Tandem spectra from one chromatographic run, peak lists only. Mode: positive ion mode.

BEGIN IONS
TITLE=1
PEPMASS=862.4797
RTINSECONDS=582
263.163 999
326.200 554
372.193 335
169.148 322
471.270 237
443.269 204
600.323 152
264.168 144
588.362 137
197.149 120
373.195 112
166.101 94
472.269 87
601.328 86
298.202 83
392.221 71
374.198 65
589.364 56
END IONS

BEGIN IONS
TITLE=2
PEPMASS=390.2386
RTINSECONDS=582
120.090 999
231.135 740
186.107 425
132.112 192
232.136 156
279.161 65
201.101 59
121.104 50
170.085 46
345.208 46
233.143 45
279.184 44
165.115 40
328.251 40
100.126 40
152.065 40
END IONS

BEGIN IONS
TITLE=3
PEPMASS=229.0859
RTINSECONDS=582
212.058 999
158.040 216
229.088 104
213.067 64
108.049 44
159.042 40
END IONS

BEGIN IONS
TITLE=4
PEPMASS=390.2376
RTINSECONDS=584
120.091 999
231.137 353
148.086 154
186.123 114
130.064 111
203.130 108
183.103 94
270.215 87
196.086 85
116.075 83
279.154 80
289.084 78
183.132 78
120.140 76
132.114 72
185.085 72
144.112 70
113.111 68
END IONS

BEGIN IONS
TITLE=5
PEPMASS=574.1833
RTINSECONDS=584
136.072 999
97.039 302
137.078 146
229.086 105
197.144 90
383.140 89
211.122 80
152.067 73
167.096 69
572.270 65
166.100 64
367.135 64
366.107 63
136.101 62
244.125 60
227.085 59
480.340 57
97.021 56
END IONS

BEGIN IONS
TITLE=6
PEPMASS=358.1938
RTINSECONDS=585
197.146 999
155.099 126
198.148 113
130.079 103
183.078 103
269.164 98
285.162 89
129.112 86
115.096 83
249.148 83
299.115 83
141.101 80
116.046 79
194.138 76
303.059 76
137.104 75
165.034 75
273.170 75
END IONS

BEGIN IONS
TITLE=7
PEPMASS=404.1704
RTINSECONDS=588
136.074 999
210.020 197
165.007 106
213.035 102
124.090 79
231.137 69
192.006 66
97.037 65
287.124 63
183.104 61
254.130 60
404.172 53
137.076 52
120.091 50
145.079 50
104.062 48
337.225 48
211.984 47
END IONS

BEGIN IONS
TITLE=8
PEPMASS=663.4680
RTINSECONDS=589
229.176 999
322.204 333
183.165 150
230.180 106
323.210 82
622.084 80
435.308 68
439.333 67
407.310 59
211.162 58
239.159 44
END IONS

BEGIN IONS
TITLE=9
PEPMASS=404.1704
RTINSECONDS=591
136.073 999
137.073 195
213.038 175
165.020 59
215.120 55
205.152 51
171.027 50
170.088 50
195.028 46
98.994 44
404.170 43
END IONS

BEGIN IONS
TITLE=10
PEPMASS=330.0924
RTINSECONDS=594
136.074 999
149.070 111
225.058 106
227.136 100
210.144 90
212.123 88
210.022 80
204.157 78
120.103 77
224.975 75
313.100 75
114.064 73
158.134 71
213.029 71
166.092 66
151.060 65
119.097 65
137.058 65
END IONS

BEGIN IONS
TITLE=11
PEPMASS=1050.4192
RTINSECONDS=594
325.145 999
641.235 469
163.074 346
145.067 334
479.158 228
402.151 208
317.093 206
443.134 181
618.207 169
299.077 168
642.219 160
767.274 150
483.195 138
803.293 129
605.203 120
289.118 111
318.097 95
326.145 95
END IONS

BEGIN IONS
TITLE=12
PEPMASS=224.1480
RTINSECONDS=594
207.052 999
209.028 791
120.027 486
191.015 398
123.053 361
132.026 345
152.050 320
177.154 320
211.044 277
192.074 274
208.043 274
192.018 258
147.093 255
183.122 237
162.078 224
196.117 218
END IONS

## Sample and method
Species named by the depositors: Colostethus panamansis
Instrument: maXis
This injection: medium: R2A broth; extract: ethyl acetate; setting: ventral skin
Dataset: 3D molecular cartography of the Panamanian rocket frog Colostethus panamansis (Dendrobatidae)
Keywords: Colostethus panamansis, 3D molecular cartography, skin-associated bacteria
